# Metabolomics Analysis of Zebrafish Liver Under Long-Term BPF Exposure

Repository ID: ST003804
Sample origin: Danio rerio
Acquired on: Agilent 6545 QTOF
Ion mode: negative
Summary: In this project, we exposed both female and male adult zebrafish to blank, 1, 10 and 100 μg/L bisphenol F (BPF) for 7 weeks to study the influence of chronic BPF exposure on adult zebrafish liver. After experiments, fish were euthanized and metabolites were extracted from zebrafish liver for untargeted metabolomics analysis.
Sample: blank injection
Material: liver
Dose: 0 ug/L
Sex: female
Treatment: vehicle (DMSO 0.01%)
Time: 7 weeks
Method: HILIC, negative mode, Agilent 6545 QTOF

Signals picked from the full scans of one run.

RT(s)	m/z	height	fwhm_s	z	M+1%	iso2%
34	249.0	7.7e4	31	-	-	-
35	119.0	3.0e4	10	-	-	-
36	89.0	1.3e3	5	-	-	-
39	232.9	1.5e3	20	-	-	-
39	174.0	8.1e2	21	-	-	-
39	510.9	7.3e2	17	-	-	-
40	208.9	1.5e3	18	-	-	-
40	370.9	8.3e2	19	-	-	-
41	337.9	5.2e3	20	-	-	-
41	492.9	1.8e3	17	1	29	-
41	413.9	1.5e3	18	-	-	-
41	310.9	1.4e3	20	-	-	-
41	519.8	9.0e2	18	-	-	-
41	578.8	7.4e2	16	-	-	-
42	474.8	9.1e3	17	1	30	-
42	335.9	4.0e3	18	-	-	-
42	135.9	1.7e3	20	-	-	-
42	154.9	9.3e2	22	-	-	-
44	414.9	7.6e3	17	-	-	-
44	518.8	2.6e3	18	-	-	-
44	137.9	7.5e2	20	-	-	-
44	534.8	7.0e2	17	-	-	-
44	171.0	6.8e2	19	-	-	-
45	336.9	2.0e4	18	-	-	-
45	104.0	2.6e3	24	-	-	-
45	440.9	1.8e3	18	1	34	25
45	416.9	1.5e3	17	-	-	-
45	398.9	9.6e2	17	-	-	-
46	396.9	5.5e3	18	-	-	-
46	588.8	6.9e2	16	1	40	-
47	415.9	1.9e3	17	-	-	-
48	173.0	6.7e3	21	-	-	-
48	338.9	2.5e3	18	-	-	-
48	476.8	2.1e3	18	1	24	-
48	517.9	1.1e3	18	-	-	-
48	456.8	8.0e2	17	-	-	-
48	552.8	6.9e2	17	-	-	-
48	380.9	6.8e2	18	-	-	-
49	473.8	1.8e3	17	-	-	-
49	258.9	1.4e3	20	1	22	-
49	292.9	9.5e2	20	-	-	-
50	97.0	2.3e3	75	-	-	-
50	397.9	1.5e3	17	-	-	-
50	395.9	1.3e3	17	-	-	-
50	596.8	1.1e3	17	-	-	-
50	439.9	8.7e2	22	-	-	-
50	520.8	7.2e2	17	-	-	-
50	210.9	6.9e2	17	-	-	-
55	509.3	2.0e5	5	1	22	4
55	865.5	1.5e5	5	1	44	10
55	683.3	1.6e4	4	1	30	13
55	761.3	9.5e2	4	-	-	-
55	795.5	8.5e2	4	-	-	-
56	499.2	3.1e3	5	1	25	-
56	507.3	2.6e3	6	1	35	-
56	439.1	2.1e3	4	-	-	-
56	513.2	2.1e3	5	1	23	-
56	453.1	2.0e3	5	-	-	-
56	525.3	1.9e3	6	1	31	-
56	489.3	1.1e3	8	1	34	-
56	465.3	9.8e2	5	-	-	-
56	769.5	8.5e2	4	-	-	-
56	467.1	8.1e2	4	-	-	-
56	381.2	6.7e2	5	-	-	-
57	265.1	2.4e4	5	1	9	3
57	279.2	1.8e4	4	1	11	4
57	311.2	1.7e4	5	1	16	4
57	325.2	1.5e4	5	1	16	4
57	339.2	8.4e3	6	1	19	-
57	283.3	8.0e3	3	-	-	-
57	309.2	4.5e3	6	1	14	-
57	747.5	2.9e3	5	1	41	-
57	485.1	2.7e3	5	-	-	-
57	353.2	2.3e3	6	-	-	-
57	773.5	2.1e3	5	1	43	21
57	397.2	1.3e3	6	-	-	-
57	337.2	1.2e3	6	-	-	-
57	367.2	1.1e3	6	-	-	-
57	495.1	1.1e3	4	-	-	-
57	590.4	9.0e2	6	-	-	-
57	301.6	8.2e2	5	-	-	-
57	771.5	7.5e2	5	1	51	-
57	481.3	6.9e2	4	-	-	-
58	281.2	2.2e4	3	-	-	-
58	321.2	6.7e3	6	1	14	24
58	297.2	5.1e3	6	1	18	27
58	434.2	2.7e3	6	1	24	-
58	524.3	1.7e3	5	-	-	-
58	408.2	1.6e3	5	-	-	-
58	388.2	1.1e3	4	-	-	-
58	386.2	9.6e2	5	-	-	-
58	263.1	7.4e2	5	-	-	-
59	229.1	1.5e4	4	1	9	-
59	605.4	5.8e3	6	1	32	7
59	362.2	5.4e3	6	1	20	-
59	473.3	4.2e3	7	1	26	-
59	909.5	1.3e3	7	1	42	-
59	499.3	1.3e3	6	-	-	-
59	907.5	9.8e2	8	1	45	-
59	269.2	7.5e2	7	-	-	-
